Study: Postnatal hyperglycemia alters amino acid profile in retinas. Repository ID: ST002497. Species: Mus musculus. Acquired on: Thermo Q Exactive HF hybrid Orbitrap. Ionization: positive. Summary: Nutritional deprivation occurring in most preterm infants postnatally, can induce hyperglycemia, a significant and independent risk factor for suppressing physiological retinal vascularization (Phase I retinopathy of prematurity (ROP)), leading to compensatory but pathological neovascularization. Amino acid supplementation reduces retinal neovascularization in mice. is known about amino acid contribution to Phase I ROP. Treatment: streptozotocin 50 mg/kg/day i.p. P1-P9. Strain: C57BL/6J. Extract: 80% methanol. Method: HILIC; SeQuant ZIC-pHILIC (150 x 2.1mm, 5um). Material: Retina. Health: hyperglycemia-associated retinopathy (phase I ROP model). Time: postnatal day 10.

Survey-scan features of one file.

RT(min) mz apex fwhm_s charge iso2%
4.28 72.045 1.2e5 16 - -
4.32 211.119 1.5e5 27 - -
4.32 123.434 1.0e5 12 - -
4.32 123.098 8.4e4 8 - -
4.32 81.054 6.0e4 18 - -
4.32 78.034 5.8e4 17 - -
4.32 247.107 3.9e4 34 - -
4.35 96.045 4.0e5 22 - -
4.35 122.678 1.4e5 7 - -
4.35 222.790 1.1e5 13 - -
4.35 214.051 8.7e4 26 - -
4.35 327.053 6.3e4 30 - -
4.35 198.019 5.6e4 24 - -
4.35 250.111 4.3e4 16 - -
4.37 79.042 2.1e5 12 - -
4.37 123.434 1.3e5 14 - -
4.37 105.043 1.0e5 74 - -
4.37 113.071 9.8e4 22 - -
4.37 226.003 8.9e4 18 - -
4.37 105.045 7.6e4 18 - -
4.37 332.139 5.1e4 8 - -
4.39 904.769 7.3e4 18 - -
4.39 225.109 7.3e4 20 - -
4.39 186.936 5.2e4 14 - -
4.39 628.309 5.0e4 8 - -
4.39 157.078 4.9e4 20 - -
4.39 117.055 4.3e4 13 - -
4.39 100.530 4.3e4 20 - -
4.39 106.029 3.9e4 21 - -
4.41 287.061 4.0e5 25 - -
4.41 265.079 3.0e5 26 1 -
4.41 476.167 1.9e5 22 1 -
4.41 154.086 1.6e5 21 - -
4.41 353.426 6.1e4 9 - -
4.41 279.251 5.5e4 13 - -
4.41 115.404 5.0e4 11 - -
4.41 349.061 4.8e4 22 - -
4.43 122.681 1.5e5 16 - -
4.43 123.431 1.2e5 21 - -
4.43 202.118 7.3e4 26 - -
4.43 228.002 6.6e4 20 - -
4.43 628.320 6.1e4 21 - -
4.43 904.785 6.1e4 15 - -
4.43 461.620 5.8e4 21 - -
4.43 226.194 4.6e4 22 - -
4.45 175.048 3.8e5 18 - -
4.45 236.073 7.3e4 93 - -
4.48 225.948 9.8e4 20 - -
4.48 222.787 9.8e4 14 - -
4.48 353.430 5.3e4 21 - -
4.52 79.042 2.1e5 9 - -
4.52 279.252 5.4e4 18 - -
4.52 284.331 5.3e4 29 - -
4.52 288.064 4.8e4 21 - -
4.52 904.796 4.5e4 7 - -
4.52 405.199 4.2e4 12 - -
4.54 123.071 1.8e5 25 - -
4.54 136.039 1.5e5 17 - -
4.54 97.040 1.1e5 18 - -
4.54 167.093 1.1e5 25 - -
4.54 131.090 7.0e4 16 - -
4.54 123.434 5.6e4 12 - -
4.54 386.938 5.5e4 32 - -
4.54 256.165 4.5e4 75 - -
4.54 400.887 4.0e4 32 - -
4.56 177.066 1.2e5 21 - -
4.56 102.055 8.3e4 37 - -
4.56 346.926 6.9e4 41 - -
4.56 127.087 6.5e4 12 - -
4.56 230.150 6.4e4 27 - -
4.56 142.050 4.6e4 9 - -
4.58 243.097 1.7e5 36 - -
4.58 344.928 1.4e5 64 - -
4.58 158.154 4.8e4 28 - -
4.58 305.215 4.5e4 48 - -
4.61 154.050 1.9e5 21 - -
4.61 109.076 5.6e4 33 - -
4.63 302.196 3.1e5 46 - -
4.63 154.097 2.0e5 23 - -
4.63 120.066 1.3e5 22 - -
4.63 225.948 1.1e5 7 - -
4.63 153.031 5.3e4 13 - -
4.63 222.789 4.9e4 5 - -
4.63 148.076 4.3e4 4 - -
4.65 304.211 2.7e5 62 - -
4.65 282.119 2.3e5 26 1 -
4.65 157.133 9.0e4 25 - -
4.65 186.149 4.0e4 36 - -
4.67 267.958 4.4e4 36 - -
4.69 92.038 4.2e5 395 - -
4.69 150.058 3.5e5 24 - -
4.69 86.061 2.5e5 25 - -
4.69 172.097 1.8e5 25 - -
4.69 303.199 5.4e4 49 - -
4.74 69.045 1.7e5 14 - -
4.74 223.107 6.6e4 32 - -
4.74 246.099 4.5e4 21 - -
4.76 161.092 1.5e5 24 - -
4.76 149.042 5.2e4 19 - -
4.78 205.064 4.4e5 23 1 -
4.80 85.011 1.4e5 23 - -
4.80 102.038 1.3e5 23 - -
4.80 131.016 1.3e5 24 - -
4.80 148.075 8.8e4 13 - -
4.80 170.117 6.6e4 49 - -
4.80 246.239 5.6e4 18 - -
4.85 206.048 3.2e5 49 1 -
4.85 180.045 1.4e5 24 - -
4.85 146.081 8.3e4 29 - -
4.85 148.011 7.5e4 12 - -
4.85 246.101 5.5e4 18 - -
4.87 159.014 1.3e5 13 - -
4.87 115.051 1.1e5 12 - -
4.87 148.097 1.0e5 20 - -
4.87 265.960 9.4e4 51 - -
4.87 188.128 6.6e4 53 - -
4.87 123.081 6.3e4 15 - -
4.87 84.045 5.9e4 29 - -
4.87 193.108 5.4e4 19 - -
4.87 188.092 5.4e4 42 - -
4.87 179.104 4.8e4 27 - -
4.87 203.139 4.8e4 46 - -
4.87 220.001 4.5e4 25 - -
4.87 283.074 4.0e4 24 - -
4.89 102.092 7.1e4 35 - -
4.89 256.059 5.2e4 48 - -
4.92 170.092 9.2e4 27 - -
4.94 202.129 4.9e4 19 - -
4.94 263.139 4.0e4 39 - -
4.96 144.928 4.2e4 42 - -
5.01 234.918 4.0e4 53 - -
5.05 151.061 3.7e5 19 - -
5.05 147.076 1.2e5 23 - -
5.05 230.060 5.6e4 26 - -
5.05 87.056 5.4e4 16 - -
5.05 202.127 4.3e4 14 - -
5.07 234.133 1.6e5 37 - -
5.07 227.056 5.7e4 26 - -
5.14 121.040 1.2e5 20 - -
5.17 139.050 2.6e5 22 1 -
5.17 252.109 5.8e4 29 - -
5.17 106.087 5.5e4 20 - -
5.19 192.069 3.4e5 25 - -
5.19 134.081 2.0e5 17 - -
5.19 150.034 8.0e4 25 - -
5.19 142.086 5.7e4 50 - -
5.19 236.095 5.1e4 55 - -
5.21 244.154 1.2e5 32 1 -
5.21 204.123 8.7e4 34 - -
5.21 313.038 5.1e4 17 - -
5.24 112.051 1.1e5 34 1 -
5.24 218.084 6.5e4 27 - -
5.26 273.045 2.8e5 17 1 -
5.26 124.087 2.4e5 129 - -
5.26 98.072 2.0e5 6 - -
5.26 73.077 1.3e5 6 - -
5.26 308.085 9.6e4 23 1 -
5.26 101.072 8.1e4 6 - -
5.26 140.082 5.9e4 6 - -
5.29 462.152 1.1e5 20 - -
5.29 124.040 4.7e4 27 - -
5.31 102.055 3.0e5 17 - -
5.31 286.103 2.0e5 22 1 -
5.31 251.064 1.8e5 22 1 -
5.31 229.082 1.6e5 20 - -
5.31 154.061 1.4e5 23 - -
5.31 117.055 1.4e5 20 - -
5.31 81.034 1.1e5 20 - -
5.31 99.045 1.0e5 20 - -
5.36 204.032 1.2e5 23 - -
5.36 168.066 1.1e5 21 - -
5.38 193.095 1.3e5 87 1 -
5.40 113.071 3.1e5 18 1 -
5.40 183.102 1.2e5 27 - -
5.40 160.133 8.7e4 24 - -
5.43 223.950 4.6e5 78 - -
5.43 241.105 1.0e5 21 1 -
5.43 440.071 7.1e4 13 1 -
5.43 294.254 4.4e4 44 - -
5.43 423.084 4.4e4 22 - -
5.46 225.948 1.7e5 50 - -
5.46 219.080 1.6e5 28 - -
5.46 206.081 1.5e5 18 1 -
5.46 245.149 7.2e4 32 - -
5.46 261.121 6.0e4 107 - -
5.46 85.029 5.6e4 35 - -
5.46 276.084 4.1e4 12 - -
5.48 211.996 4.0e5 19 - -
5.48 240.102 2.8e5 23 - -
5.48 379.021 1.0e5 14 - -
5.52 75.056 5.7e4 16 - -
5.54 254.102 2.0e5 22 1 -
5.54 232.217 1.4e5 20 - -
5.54 401.003 1.1e5 14 - -
5.54 189.123 1.0e5 22 - -
5.54 242.222 9.3e4 64 - -
5.56 283.103 3.0e5 22 1 -
5.56 156.998 2.1e5 8 - -
5.56 225.948 1.6e5 17 - -
5.56 312.130 1.3e5 22 - -
